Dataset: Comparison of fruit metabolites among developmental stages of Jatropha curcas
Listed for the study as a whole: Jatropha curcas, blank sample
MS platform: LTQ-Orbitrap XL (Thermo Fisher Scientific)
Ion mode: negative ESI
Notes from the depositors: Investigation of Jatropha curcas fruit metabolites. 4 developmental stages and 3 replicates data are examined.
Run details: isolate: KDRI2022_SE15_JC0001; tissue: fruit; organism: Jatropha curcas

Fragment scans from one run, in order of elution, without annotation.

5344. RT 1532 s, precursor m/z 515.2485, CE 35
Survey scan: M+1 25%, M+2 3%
ions <- data.frame(mz = c(285.2213, 289.1199, 353.2228, 371.2606, 412.4782, 413.1395, 453.1180, 470.3784, 471.0576, 479.1391, 497.1732),
  I = c(4, 40, 100, 39, 16, 94, 24, 6, 47, 6, 32))

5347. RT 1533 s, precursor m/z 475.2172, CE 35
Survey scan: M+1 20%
ions <- data.frame(mz = c(143.1455, 313.2358, 331.0627, 372.4045, 373.0634, 399.2782, 412.8427, 430.9197, 443.4388, 452.8379, 465.9933),
  I = c(5, 8, 49, 9, 80, 4, 100, 9, 4, 7, 95))

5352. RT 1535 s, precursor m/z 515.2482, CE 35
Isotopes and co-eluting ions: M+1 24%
ions <- data.frame(mz = c(245.0950, 285.1076, 289.0436, 303.2166, 309.2051, 353.1370, 363.2570, 371.1608, 413.0050, 452.9848, 471.1592, 479.1929, 497.0942),
  I = c(11, 7, 81, 4, 6, 79, 5, 25, 100, 26, 39, 15, 68))

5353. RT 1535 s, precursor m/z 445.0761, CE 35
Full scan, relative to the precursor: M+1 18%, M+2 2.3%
ions <- data.frame(mz = c(309.0696, 324.9108, 327.0153, 355.0118, 401.0095, 426.9586),
  I = c(100, 12, 9, 10, 4, 10))

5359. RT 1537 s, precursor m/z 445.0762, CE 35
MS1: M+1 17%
ions <- data.frame(mz = c(309.0288, 325.0170, 326.9893, 354.9792, 401.0333, 426.9862),
  I = c(100, 13, 8, 9, 5, 11))

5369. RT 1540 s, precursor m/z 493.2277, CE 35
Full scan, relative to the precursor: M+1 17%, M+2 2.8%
ions <- data.frame(mz = c(446.9692),
  I = c(100))

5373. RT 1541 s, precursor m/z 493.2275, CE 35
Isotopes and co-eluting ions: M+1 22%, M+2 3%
ions <- data.frame(mz = c(315.2334, 446.9800),
  I = c(4, 100))

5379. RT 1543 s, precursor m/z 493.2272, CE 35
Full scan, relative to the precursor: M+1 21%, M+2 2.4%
ions <- data.frame(mz = c(315.0924, 446.9820),
  I = c(5, 100))

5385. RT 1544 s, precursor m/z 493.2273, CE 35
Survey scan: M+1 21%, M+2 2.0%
ions <- data.frame(mz = c(315.1961, 447.0128),
  I = c(5, 100))

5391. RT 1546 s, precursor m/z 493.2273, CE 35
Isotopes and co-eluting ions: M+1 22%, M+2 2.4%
ions <- data.frame(mz = c(315.2744, 446.9810),
  I = c(4, 100))

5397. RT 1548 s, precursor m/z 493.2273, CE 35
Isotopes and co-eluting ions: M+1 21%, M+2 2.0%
ions <- data.frame(mz = c(315.2033, 447.0431),
  I = c(4, 100))

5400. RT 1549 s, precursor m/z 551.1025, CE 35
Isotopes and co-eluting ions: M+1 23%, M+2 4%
ions <- data.frame(mz = c(343.0180),
  I = c(100))

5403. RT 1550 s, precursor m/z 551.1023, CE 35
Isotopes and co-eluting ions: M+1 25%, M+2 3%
ions <- data.frame(mz = c(343.0422),
  I = c(100))

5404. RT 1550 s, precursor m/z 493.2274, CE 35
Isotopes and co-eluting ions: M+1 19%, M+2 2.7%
ions <- data.frame(mz = c(446.9300),
  I = c(100))

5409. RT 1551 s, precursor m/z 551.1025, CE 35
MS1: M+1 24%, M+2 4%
ions <- data.frame(mz = c(343.0223),
  I = c(100))

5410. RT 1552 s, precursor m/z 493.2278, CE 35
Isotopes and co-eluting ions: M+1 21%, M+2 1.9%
ions <- data.frame(mz = c(447.0349),
  I = c(100))

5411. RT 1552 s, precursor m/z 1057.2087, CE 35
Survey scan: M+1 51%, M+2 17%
ions <- data.frame(mz = c(347.0839, 657.8003, 712.1107, 772.0442, 784.5328, 828.1333, 844.5558, 845.4122, 892.3593, 903.3883, 905.0901, 937.2261, 1009.9097, 1039.0627),
  I = c(27, 54, 31, 25, 19, 23, 40, 21, 38, 21, 100, 29, 64, 63))

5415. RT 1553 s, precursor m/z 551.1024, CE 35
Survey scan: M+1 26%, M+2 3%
ions <- data.frame(mz = c(343.0140),
  I = c(100))

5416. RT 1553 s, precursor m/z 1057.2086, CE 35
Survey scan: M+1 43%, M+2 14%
ions <- data.frame(mz = c(567.4415, 664.3795, 772.3183, 828.0914, 829.4888, 894.6229, 919.4269, 981.4205, 1039.2256),
  I = c(28, 34, 24, 35, 18, 14, 35, 78, 100))

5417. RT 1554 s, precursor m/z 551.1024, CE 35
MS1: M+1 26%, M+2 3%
ions <- data.frame(mz = c(343.0623, 344.1264),
  I = c(45, 100))

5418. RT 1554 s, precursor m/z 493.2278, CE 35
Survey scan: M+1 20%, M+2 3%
ions <- data.frame(mz = c(447.0515),
  I = c(100))

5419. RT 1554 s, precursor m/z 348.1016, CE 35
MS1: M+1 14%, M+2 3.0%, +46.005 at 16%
ions <- data.frame(mz = c(207.0551, 304.0214),
  I = c(100, 88))

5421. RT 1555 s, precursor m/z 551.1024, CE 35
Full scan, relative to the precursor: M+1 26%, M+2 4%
ions <- data.frame(mz = c(343.0346),
  I = c(100))

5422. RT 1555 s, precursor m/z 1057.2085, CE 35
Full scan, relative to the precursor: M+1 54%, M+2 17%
ions <- data.frame(mz = c(367.9796, 522.1107, 577.5398, 594.7715, 664.1732, 705.1127, 739.6735, 749.4771, 813.8373, 828.3740, 829.3440, 845.2522, 887.0258, 905.4351, 942.8928, 990.8381, 1038.8130, 1039.4646),
  I = c(30, 37, 17, 62, 21, 19, 28, 19, 53, 100, 26, 14, 26, 37, 26, 47, 63, 16))

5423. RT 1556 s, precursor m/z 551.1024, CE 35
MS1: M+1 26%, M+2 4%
ions <- data.frame(mz = c(343.0081, 344.0612),
  I = c(43, 100))

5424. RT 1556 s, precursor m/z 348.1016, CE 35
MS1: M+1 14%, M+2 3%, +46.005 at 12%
ions <- data.frame(mz = c(207.0038, 304.0450),
  I = c(100, 85))

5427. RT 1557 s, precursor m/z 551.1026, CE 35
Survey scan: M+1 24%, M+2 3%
ions <- data.frame(mz = c(343.0399),
  I = c(100))

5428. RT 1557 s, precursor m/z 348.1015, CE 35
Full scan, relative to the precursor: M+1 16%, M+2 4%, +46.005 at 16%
ions <- data.frame(mz = c(207.0610, 304.0026),
  I = c(100, 86))

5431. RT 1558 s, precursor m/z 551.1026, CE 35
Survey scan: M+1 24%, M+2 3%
ions <- data.frame(mz = c(343.0958, 344.0396),
  I = c(53, 100))

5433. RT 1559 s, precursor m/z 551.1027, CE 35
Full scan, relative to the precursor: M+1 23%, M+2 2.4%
ions <- data.frame(mz = c(343.0439),
  I = c(100))

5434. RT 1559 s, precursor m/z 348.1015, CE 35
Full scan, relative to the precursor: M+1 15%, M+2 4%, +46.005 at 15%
ions <- data.frame(mz = c(207.0924, 304.0360),
  I = c(100, 82))

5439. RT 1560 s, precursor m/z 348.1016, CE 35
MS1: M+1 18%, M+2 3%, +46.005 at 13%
ions <- data.frame(mz = c(207.0626, 303.9830),
  I = c(100, 85))

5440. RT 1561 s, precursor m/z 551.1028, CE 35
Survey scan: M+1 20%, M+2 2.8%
ions <- data.frame(mz = c(343.1061),
  I = c(100))

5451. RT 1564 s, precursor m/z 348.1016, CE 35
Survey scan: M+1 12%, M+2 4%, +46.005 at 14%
ions <- data.frame(mz = c(207.1323, 304.0700),
  I = c(100, 84))

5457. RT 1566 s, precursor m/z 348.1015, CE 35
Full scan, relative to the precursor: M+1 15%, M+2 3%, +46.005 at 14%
ions <- data.frame(mz = c(207.0847, 304.0126),
  I = c(100, 87))

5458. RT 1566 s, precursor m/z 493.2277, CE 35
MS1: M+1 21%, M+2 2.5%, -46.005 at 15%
ions <- data.frame(mz = c(447.1266),
  I = c(100))

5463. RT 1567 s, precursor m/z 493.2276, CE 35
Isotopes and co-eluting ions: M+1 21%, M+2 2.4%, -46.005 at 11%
ions <- data.frame(mz = c(447.1045),
  I = c(100))

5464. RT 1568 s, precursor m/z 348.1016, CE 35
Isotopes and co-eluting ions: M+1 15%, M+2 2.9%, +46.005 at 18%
ions <- data.frame(mz = c(207.0388, 304.0357),
  I = c(100, 84))

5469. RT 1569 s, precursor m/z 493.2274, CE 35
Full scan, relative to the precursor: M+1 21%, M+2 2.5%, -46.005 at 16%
ions <- data.frame(mz = c(447.1030),
  I = c(100))

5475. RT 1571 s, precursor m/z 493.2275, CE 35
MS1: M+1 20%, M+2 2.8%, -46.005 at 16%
ions <- data.frame(mz = c(447.1451),
  I = c(100))

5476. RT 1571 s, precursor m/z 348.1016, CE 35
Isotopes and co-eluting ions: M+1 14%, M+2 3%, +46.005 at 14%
ions <- data.frame(mz = c(207.0501, 304.1080),
  I = c(100, 80))

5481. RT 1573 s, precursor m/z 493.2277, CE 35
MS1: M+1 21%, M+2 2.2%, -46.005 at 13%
ions <- data.frame(mz = c(447.1093),
  I = c(100))

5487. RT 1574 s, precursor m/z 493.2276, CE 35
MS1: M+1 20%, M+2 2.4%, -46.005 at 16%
ions <- data.frame(mz = c(447.1459),
  I = c(100))

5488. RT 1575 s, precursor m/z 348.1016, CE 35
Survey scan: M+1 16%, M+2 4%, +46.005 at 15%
ions <- data.frame(mz = c(207.0693, 304.0552),
  I = c(100, 85))

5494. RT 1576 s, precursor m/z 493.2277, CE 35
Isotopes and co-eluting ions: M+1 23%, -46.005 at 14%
ions <- data.frame(mz = c(447.1371),
  I = c(100))

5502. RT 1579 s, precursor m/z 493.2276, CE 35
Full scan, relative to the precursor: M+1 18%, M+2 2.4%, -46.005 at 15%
ions <- data.frame(mz = c(447.1245),
  I = c(100))

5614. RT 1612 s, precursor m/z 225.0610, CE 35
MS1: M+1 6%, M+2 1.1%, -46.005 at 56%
ions <- data.frame(mz = c(178.9941, 207.1824),
  I = c(100, 8))

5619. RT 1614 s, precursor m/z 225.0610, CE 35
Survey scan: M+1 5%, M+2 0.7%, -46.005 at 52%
ions <- data.frame(mz = c(178.9794, 207.1715),
  I = c(100, 11))

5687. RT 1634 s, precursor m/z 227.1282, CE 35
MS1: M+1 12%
ions <- data.frame(mz = c(209.1101),
  I = c(100))

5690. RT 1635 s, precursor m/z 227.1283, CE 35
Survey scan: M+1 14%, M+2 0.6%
ions <- data.frame(mz = c(209.1470),
  I = c(100))

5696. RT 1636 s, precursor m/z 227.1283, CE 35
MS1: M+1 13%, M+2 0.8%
ions <- data.frame(mz = c(209.0900),
  I = c(100))

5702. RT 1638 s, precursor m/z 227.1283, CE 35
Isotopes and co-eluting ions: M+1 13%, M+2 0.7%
ions <- data.frame(mz = c(209.1642),
  I = c(100))

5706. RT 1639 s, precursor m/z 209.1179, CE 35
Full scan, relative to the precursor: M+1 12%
ions <- data.frame(mz = c(81.1063, 83.0418, 125.0946, 135.1634, 147.1509, 163.1383, 165.1122, 181.2185, 191.1257),
  I = c(18, 88, 31, 17, 6, 85, 100, 6, 60))

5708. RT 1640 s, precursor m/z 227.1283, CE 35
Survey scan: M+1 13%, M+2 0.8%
ions <- data.frame(mz = c(209.1218),
  I = c(100))

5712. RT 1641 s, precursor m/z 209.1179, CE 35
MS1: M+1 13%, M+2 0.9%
ions <- data.frame(mz = c(83.0670, 95.1173, 125.1074, 135.0813, 147.1899, 163.1172, 165.0815, 173.1553, 181.1812, 191.1624),
  I = c(85, 21, 33, 16, 7, 91, 100, 4, 6, 61))

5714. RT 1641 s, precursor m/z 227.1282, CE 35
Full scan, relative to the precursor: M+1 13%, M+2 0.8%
ions <- data.frame(mz = c(209.1178),
  I = c(100))

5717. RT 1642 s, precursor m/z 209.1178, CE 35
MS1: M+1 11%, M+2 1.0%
ions <- data.frame(mz = c(83.0539, 125.1348, 135.0889, 163.1025, 165.1275, 181.2167, 191.1216),
  I = c(83, 33, 17, 93, 100, 8, 64))

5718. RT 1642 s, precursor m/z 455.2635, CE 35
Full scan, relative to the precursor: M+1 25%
ions <- data.frame(mz = c(209.1774, 227.1711, 411.2990, 437.2318),
  I = c(55, 100, 4, 17))

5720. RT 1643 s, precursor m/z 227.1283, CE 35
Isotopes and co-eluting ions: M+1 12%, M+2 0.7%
ions <- data.frame(mz = c(209.0719),
  I = c(100))

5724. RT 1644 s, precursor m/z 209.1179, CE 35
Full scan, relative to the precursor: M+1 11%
ions <- data.frame(mz = c(81.0751, 83.0368, 125.0659, 135.0692, 163.1638, 165.1433, 181.1461, 191.0999),
  I = c(15, 81, 32, 15, 93, 100, 5, 58))

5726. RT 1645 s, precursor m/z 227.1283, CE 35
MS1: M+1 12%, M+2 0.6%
ions <- data.frame(mz = c(209.1486),
  I = c(100))

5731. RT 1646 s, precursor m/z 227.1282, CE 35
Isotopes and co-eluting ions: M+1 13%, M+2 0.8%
ions <- data.frame(mz = c(209.0950),
  I = c(100))

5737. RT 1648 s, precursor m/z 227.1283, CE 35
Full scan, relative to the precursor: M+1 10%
ions <- data.frame(mz = c(209.1423),
  I = c(100))

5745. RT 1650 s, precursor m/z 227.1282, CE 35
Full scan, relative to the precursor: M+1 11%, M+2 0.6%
ions <- data.frame(mz = c(209.0662),
  I = c(100))

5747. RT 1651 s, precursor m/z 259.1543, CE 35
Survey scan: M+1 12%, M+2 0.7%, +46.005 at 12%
ions <- data.frame(mz = c(227.1803),
  I = c(100))

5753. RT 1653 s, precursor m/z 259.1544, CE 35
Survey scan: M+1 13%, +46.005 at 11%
ions <- data.frame(mz = c(227.1452),
  I = c(100))

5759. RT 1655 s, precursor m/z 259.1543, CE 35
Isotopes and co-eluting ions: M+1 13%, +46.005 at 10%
ions <- data.frame(mz = c(227.1314),
  I = c(100))

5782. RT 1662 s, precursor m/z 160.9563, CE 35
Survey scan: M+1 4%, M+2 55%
ions <- data.frame(mz = c(73.0507, 83.0417, 87.1136, 88.9865, 97.0964, 98.9875, 101.1048, 113.0212, 117.0216, 125.0064, 131.0816, 133.0430, 143.0184),
  I = c(12, 6, 6, 14, 19, 8, 19, 27, 8, 100, 40, 5, 33))

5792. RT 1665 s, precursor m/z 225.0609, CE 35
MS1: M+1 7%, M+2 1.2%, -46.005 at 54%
ions <- data.frame(mz = c(179.0818, 207.0903),
  I = c(100, 7))

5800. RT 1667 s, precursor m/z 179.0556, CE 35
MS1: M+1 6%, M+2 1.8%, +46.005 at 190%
ions <- data.frame(mz = c(89.0910, 117.0871, 119.0417, 131.0716, 135.0663, 140.9788, 143.0786, 159.0891, 160.9958),
  I = c(16, 7, 10, 4, 5, 5, 19, 10, 100))

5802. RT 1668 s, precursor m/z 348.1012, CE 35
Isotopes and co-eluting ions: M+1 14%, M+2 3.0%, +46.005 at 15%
ions <- data.frame(mz = c(207.0559, 304.0548),
  I = c(100, 86))

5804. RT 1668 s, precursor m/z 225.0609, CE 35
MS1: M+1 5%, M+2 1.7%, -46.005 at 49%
ions <- data.frame(mz = c(179.0169, 207.1378),
  I = c(100, 7))

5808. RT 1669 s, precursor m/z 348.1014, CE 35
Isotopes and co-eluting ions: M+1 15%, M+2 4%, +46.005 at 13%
ions <- data.frame(mz = c(207.0719, 304.0309),
  I = c(100, 87))

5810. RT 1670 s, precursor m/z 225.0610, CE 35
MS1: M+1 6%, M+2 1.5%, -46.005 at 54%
ions <- data.frame(mz = c(179.0071, 207.1234),
  I = c(100, 7))
